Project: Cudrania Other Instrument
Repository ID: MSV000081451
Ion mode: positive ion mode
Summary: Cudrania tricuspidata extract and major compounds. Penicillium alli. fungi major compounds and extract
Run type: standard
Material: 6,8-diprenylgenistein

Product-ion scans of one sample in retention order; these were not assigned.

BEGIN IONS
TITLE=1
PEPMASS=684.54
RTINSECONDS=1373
269.06 4
285.12 2
298.86 2
325.15 5
341.12 10
343.07 2
355.26 20
358.37 8
359.04 38
429.30 100
445.36 3
667.00 3
END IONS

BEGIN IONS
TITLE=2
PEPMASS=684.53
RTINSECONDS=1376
269.06 3
285.09 3
325.11 6
341.15 11
355.19 20
358.87 50
429.21 100
666.94 2
END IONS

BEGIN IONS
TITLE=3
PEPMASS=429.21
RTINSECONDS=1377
341.12 22
343.13 3
358.36 19
358.97 100
END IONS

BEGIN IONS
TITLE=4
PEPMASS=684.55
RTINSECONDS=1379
269.09 3
285.07 2
325.07 4
341.14 10
342.85 3
355.19 19
358.32 6
358.97 41
429.23 100
445.18 2
667.04 2
END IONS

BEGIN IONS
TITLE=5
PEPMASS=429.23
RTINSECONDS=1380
341.12 20
343.20 3
358.36 17
359.08 100
END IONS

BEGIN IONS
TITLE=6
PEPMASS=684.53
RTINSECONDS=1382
269.14 3
285.05 3
299.00 2
325.17 5
341.14 10
342.95 3
355.19 21
358.38 8
359.04 40
429.23 100
445.22 2
666.98 3
END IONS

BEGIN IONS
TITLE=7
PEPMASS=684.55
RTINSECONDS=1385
269.08 3
285.02 3
325.13 6
341.22 9
342.82 3
355.25 21
358.33 5
358.93 39
429.24 100
666.91 3
END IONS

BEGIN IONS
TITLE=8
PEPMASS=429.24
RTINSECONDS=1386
341.16 20
343.12 2
358.28 11
358.94 100
END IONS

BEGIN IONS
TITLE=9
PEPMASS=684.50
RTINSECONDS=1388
269.13 3
285.00 3
325.09 5
341.12 10
355.29 20
358.87 47
429.19 100
667.07 3
END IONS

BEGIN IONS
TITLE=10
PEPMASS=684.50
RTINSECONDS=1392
269.04 3
285.17 3
325.12 5
341.16 10
355.27 20
358.95 46
429.22 100
445.26 2
666.94 3
END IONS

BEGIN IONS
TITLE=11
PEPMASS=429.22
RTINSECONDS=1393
341.23 17
343.12 3
358.30 12
358.94 100
END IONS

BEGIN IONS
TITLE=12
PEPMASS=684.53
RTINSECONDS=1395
269.11 4
285.12 2
325.19 6
341.22 11
355.26 20
358.93 48
429.23 100
666.91 3
END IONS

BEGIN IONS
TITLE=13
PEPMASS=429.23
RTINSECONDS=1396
341.15 20
343.14 3
358.24 15
358.95 100
END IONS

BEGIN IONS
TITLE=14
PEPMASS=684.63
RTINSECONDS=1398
269.08 4
285.15 3
325.18 5
341.16 9
355.27 20
358.86 46
429.24 100
445.18 2
667.04 4
END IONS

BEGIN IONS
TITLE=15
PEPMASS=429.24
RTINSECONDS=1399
341.22 20
343.09 2
358.36 20
358.97 100
END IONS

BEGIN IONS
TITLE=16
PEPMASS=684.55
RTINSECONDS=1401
269.09 3
285.15 2
298.95 2
325.15 5
341.14 10
355.19 18
358.23 7
358.91 39
429.23 100
667.03 2
END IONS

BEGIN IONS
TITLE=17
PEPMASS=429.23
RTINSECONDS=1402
341.19 23
343.11 3
358.47 30
359.08 100
END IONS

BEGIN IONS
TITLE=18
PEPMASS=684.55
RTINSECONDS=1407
269.08 3
285.05 3
325.14 5
341.23 10
342.88 2
355.24 22
358.38 7
358.99 40
429.22 100
445.18 2
667.01 4
END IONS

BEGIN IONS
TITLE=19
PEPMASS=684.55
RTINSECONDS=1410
269.14 3
285.14 3
299.01 2
325.19 5
341.20 10
355.20 19
358.89 48
429.31 100
666.93 3
END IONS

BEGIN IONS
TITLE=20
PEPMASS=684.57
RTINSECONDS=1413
269.02 4
298.86 3
325.20 6
341.23 11
355.28 21
358.87 45
429.24 100
666.94 4
END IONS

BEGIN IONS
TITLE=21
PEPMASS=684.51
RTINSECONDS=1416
269.07 3
285.14 2
325.09 4
341.21 8
342.76 3
355.25 21
358.84 47
429.24 100
666.91 4
END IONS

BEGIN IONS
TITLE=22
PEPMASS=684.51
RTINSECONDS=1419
269.03 3
285.10 2
325.17 4
341.14 11
342.94 2
355.27 19
358.92 46
429.25 100
445.20 2
666.90 4
END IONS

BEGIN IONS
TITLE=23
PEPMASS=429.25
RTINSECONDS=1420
341.11 21
342.97 3
358.29 13
358.94 100
END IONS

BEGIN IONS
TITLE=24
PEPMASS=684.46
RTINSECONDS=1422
269.02 3
325.19 5
341.12 10
343.13 2
355.20 19
358.38 7
359.07 40
429.24 100
666.88 5
END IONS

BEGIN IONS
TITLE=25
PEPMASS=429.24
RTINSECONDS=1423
341.18 19
343.11 3
358.30 17
358.92 100
END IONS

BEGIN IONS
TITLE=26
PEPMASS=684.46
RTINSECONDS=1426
269.02 4
325.17 5
341.15 11
343.08 2
355.18 19
358.82 48
429.32 100
666.99 4
END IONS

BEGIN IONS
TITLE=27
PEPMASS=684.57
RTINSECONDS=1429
269.13 3
298.94 2
325.14 5
341.22 9
343.03 2
355.22 19
358.87 44
429.23 100
445.29 2
666.97 6
END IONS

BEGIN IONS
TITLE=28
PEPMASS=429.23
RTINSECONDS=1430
341.13 20
343.13 3
358.38 18
359.05 100
END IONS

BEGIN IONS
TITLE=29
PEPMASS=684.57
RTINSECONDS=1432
269.09 3
285.02 2
325.17 5
341.19 10
342.75 2
355.26 19
358.88 48
429.22 100
445.23 2
666.97 6
END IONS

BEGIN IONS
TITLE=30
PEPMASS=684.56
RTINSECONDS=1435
269.09 3
285.02 2
325.20 5
341.14 10
343.07 2
355.17 18
358.87 45
429.23 100
445.22 2
666.96 5
END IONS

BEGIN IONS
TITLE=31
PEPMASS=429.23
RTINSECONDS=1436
341.22 22
343.13 3
358.45 28
359.08 100
END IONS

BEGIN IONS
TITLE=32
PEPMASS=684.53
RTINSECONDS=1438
269.07 3
299.05 2
325.17 5
341.20 11
355.27 19
358.39 6
359.06 39
429.23 100
445.22 2
666.99 9
END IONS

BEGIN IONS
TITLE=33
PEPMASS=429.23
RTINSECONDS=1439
341.21 23
343.12 3
358.26 13
358.95 100
END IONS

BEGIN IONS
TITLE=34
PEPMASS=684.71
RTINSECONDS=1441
268.99 3
298.99 2
325.10 5
341.12 8
355.29 18
358.90 46
429.24 100
430.36 3
666.90 10
END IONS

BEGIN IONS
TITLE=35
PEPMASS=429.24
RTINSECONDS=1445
341.18 21
343.18 3
358.31 12
358.94 100
END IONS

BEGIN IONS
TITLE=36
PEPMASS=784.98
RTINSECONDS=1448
439.34 34
461.41 9
502.51 12
504.58 100
520.75 8
522.63 7
529.59 6
581.38 27
599.96 51
601.83 8
624.84 15
633.61 6
722.47 8
741.78 8
750.22 22
767.33 17
END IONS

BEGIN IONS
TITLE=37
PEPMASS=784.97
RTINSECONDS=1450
319.42 3
325.36 3
439.39 9
440.61 5
482.73 3
502.61 13
504.44 22
505.26 3
520.70 10
522.56 20
599.88 100
603.89 3
612.90 6
635.45 6
649.10 3
693.25 3
716.40 2
725.07 4
727.84 2
738.65 3
743.24 2
762.89 2
END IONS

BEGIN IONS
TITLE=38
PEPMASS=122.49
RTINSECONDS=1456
101.89 100
110.08 25
110.69 97
122.24 9
END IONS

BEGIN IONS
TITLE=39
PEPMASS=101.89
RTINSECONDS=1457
81.44 2
90.30 100
99.22 54
101.81 5
END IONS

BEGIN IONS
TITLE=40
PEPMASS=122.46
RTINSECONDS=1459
101.85 100
109.96 18
110.73 96
122.29 6
END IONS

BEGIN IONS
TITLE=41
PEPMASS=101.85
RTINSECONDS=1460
81.38 2
90.33 100
99.14 54
101.90 3
END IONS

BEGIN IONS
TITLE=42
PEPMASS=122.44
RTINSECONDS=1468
101.84 100
109.98 18
110.65 100
122.24 5
END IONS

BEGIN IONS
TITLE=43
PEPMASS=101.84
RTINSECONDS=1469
81.30 5
90.33 100
98.64 8
99.30 44
101.87 4
END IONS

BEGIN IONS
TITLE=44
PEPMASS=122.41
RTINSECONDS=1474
101.90 100
110.05 22
110.69 98
119.50 2
122.26 4
END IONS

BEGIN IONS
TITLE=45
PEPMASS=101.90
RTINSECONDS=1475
81.39 3
90.35 100
99.19 49
101.88 2
END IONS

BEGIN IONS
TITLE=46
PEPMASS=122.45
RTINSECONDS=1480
101.90 100
110.17 38
110.79 93
122.26 6
END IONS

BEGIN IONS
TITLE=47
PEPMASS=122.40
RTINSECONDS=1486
101.82 100
110.15 38
110.77 91
122.17 6
END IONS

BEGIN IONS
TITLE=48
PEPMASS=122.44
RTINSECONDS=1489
101.89 97
110.01 20
110.74 100
122.27 6
END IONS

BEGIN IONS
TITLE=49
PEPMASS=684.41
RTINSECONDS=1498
269.08 3
285.03 3
325.13 6
341.22 10
355.26 20
358.92 45
429.30 100
END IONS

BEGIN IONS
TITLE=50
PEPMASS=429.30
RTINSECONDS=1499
341.14 21
343.08 4
358.30 16
358.93 100
END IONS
